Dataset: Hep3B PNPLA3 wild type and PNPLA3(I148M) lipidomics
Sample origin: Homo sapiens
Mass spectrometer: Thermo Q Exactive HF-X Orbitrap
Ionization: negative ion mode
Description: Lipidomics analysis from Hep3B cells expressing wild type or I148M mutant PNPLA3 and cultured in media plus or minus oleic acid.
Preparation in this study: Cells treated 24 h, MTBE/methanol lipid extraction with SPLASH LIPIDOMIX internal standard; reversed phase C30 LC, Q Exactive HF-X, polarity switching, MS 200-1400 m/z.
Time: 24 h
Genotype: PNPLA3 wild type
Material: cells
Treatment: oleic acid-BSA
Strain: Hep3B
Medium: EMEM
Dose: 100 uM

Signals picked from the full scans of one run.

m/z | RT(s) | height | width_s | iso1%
869.6461 | 958 | 8.3e4 | 13 | -
275.0763 | 958 | 3.9e4 | 32 | -
483.4686 | 958 | 3.5e4 | 9 | -
821.6314 | 959 | 6.3e4 | 16 | -
667.6074 | 959 | 5.2e4 | 5 | -
1163.7508 | 959 | 4.8e4 | 11 | -
928.6260 | 960 | 1.2e5 | 26 | 53
954.6416 | 960 | 9.2e4 | 21 | 68
951.6765 | 960 | 4.2e4 | 14 | -
1029.6049 | 961 | 6.7e4 | 13 | -
539.5045 | 961 | 6.3e4 | 111 | 56
831.6048 | 961 | 5.8e4 | 12 | -
1644.3345 | 961 | 4.3e4 | 9 | 115
229.1441 | 961 | 3.9e4 | 22 | -
643.4582 | 961 | 3.7e4 | 22 | -
861.5952 | 961 | 3.5e4 | 24 | -
967.6349 | 962 | 2.3e5 | 19 | 57
874.6302 | 962 | 1.5e5 | 7 | 63
868.6439 | 962 | 1.5e5 | 23 | -
647.4658 | 962 | 5.4e4 | 49 | -
945.6391 | 962 | 4.2e4 | 18 | -
723.6255 | 962 | 4.0e4 | 6 | -
894.6591 | 962 | 1.2e5 | 23 | -
1036.6255 | 962 | 7.2e4 | 16 | -
1103.6087 | 962 | 6.6e4 | 15 | -
962.6208 | 962 | 5.0e4 | 14 | -
783.6145 | 962 | 4.9e4 | 10 | -
872.5643 | 962 | 4.7e4 | 12 | -
742.5739 | 962 | 4.1e4 | 13 | -
996.6123 | 962 | 4.0e4 | 17 | -
640.5889 | 963 | 1.0e5 | 9 | 44
708.5767 | 963 | 9.7e4 | 7 | -
1076.8875 | 963 | 4.0e4 | 21 | -
778.6159 | 964 | 2.1e5 | 5 | 62
710.6268 | 964 | 1.7e5 | 5 | 47
733.5799 | 964 | 7.5e4 | 8 | -
581.1378 | 964 | 3.5e4 | 9 | -
818.5908 | 965 | 1.2e5 | 15 | 46
961.6184 | 965 | 1.0e5 | 16 | -
895.6627 | 965 | 7.4e4 | 22 | -
918.6214 | 965 | 6.9e4 | 12 | 53
214.4325 | 965 | 6.8e4 | 16 | -
387.1024 | 965 | 3.9e4 | 13 | -
1097.5907 | 965 | 3.7e4 | 18 | 76
772.6418 | 966 | 1.5e5 | 17 | 47
1035.6222 | 966 | 1.4e5 | 12 | -
937.6745 | 966 | 5.4e4 | 22 | -
831.7322 | 966 | 5.2e4 | 5 | -
836.6280 | 966 | 4.1e4 | 20 | -
807.5940 | 966 | 3.7e4 | 23 | -
498.1531 | 966 | 3.7e4 | 52 | -
692.6196 | 967 | 1.9e5 | 6 | 50
1055.7312 | 967 | 4.0e4 | 12 | 71
1237.8141 | 967 | 4.0e4 | 5 | -
760.6082 | 968 | 2.4e5 | 6 | 54
632.5983 | 968 | 1.6e5 | 5 | 57
912.6703 | 968 | 1.0e5 | 28 | -
1004.7252 | 968 | 1.0e5 | 7 | 67
786.6029 | 968 | 9.7e4 | 9 | 47
407.1685 | 968 | 8.1e4 | 60 | -
1470.3652 | 968 | 6.4e4 | 4 | 87
1519.8442 | 968 | 6.2e4 | 5 | -
1537.3497 | 968 | 5.4e4 | 4 | 99
1075.8844 | 968 | 4.5e4 | 25 | -
595.3251 | 968 | 4.3e4 | 19 | -
288.1397 | 968 | 3.8e4 | 10 | -
1451.8598 | 969 | 3.3e5 | 6 | 88
834.6221 | 969 | 2.9e5 | 21 | 50
668.5759 | 969 | 2.0e5 | 6 | 54
695.5951 | 969 | 1.7e5 | 5 | 50
1337.8647 | 969 | 1.2e5 | 6 | 70
1373.8438 | 969 | 3.7e4 | 4 | 109
662.6089 | 970 | 1.5e5 | 6 | 42
792.5831 | 970 | 1.1e5 | 4 | 51
657.4744 | 970 | 8.7e4 | 67 | -
803.5638 | 970 | 3.7e4 | 43 | -
245.9834 | 970 | 3.6e4 | 35 | -
743.6331 | 970 | 3.5e4 | 34 | -
922.6596 | 971 | 8.8e4 | 6 | 65
629.4429 | 971 | 4.6e4 | 35 | 50
1190.7691 | 971 | 4.0e4 | 14 | -
698.5861 | 971 | 3.7e4 | 4 | -
890.5885 | 971 | 1.8e5 | 6 | 52
1264.7747 | 971 | 1.5e5 | 6 | 81
936.6708 | 971 | 9.7e4 | 22 | -
778.6388 | 971 | 7.0e4 | 21 | -
958.5754 | 971 | 6.7e4 | 6 | 46
297.2433 | 971 | 4.5e4 | 41 | -
1150.7832 | 972 | 8.3e4 | 6 | 91
860.5914 | 972 | 7.1e4 | 17 | -
1332.7630 | 972 | 4.3e4 | 4 | 70
1017.8371 | 972 | 3.5e4 | 18 | -
660.5936 | 973 | 4.9e4 | 4 | -
771.5763 | 973 | 3.8e4 | 24 | -
1206.8090 | 974 | 1.9e5 | 6 | 75
752.6027 | 974 | 6.1e4 | 5 | -
684.6151 | 974 | 3.9e4 | 12 | -
764.6030 | 975 | 1.7e5 | 7 | 42
696.6159 | 975 | 1.0e5 | 6 | 38
694.5960 | 975 | 3.5e4 | 10 | -
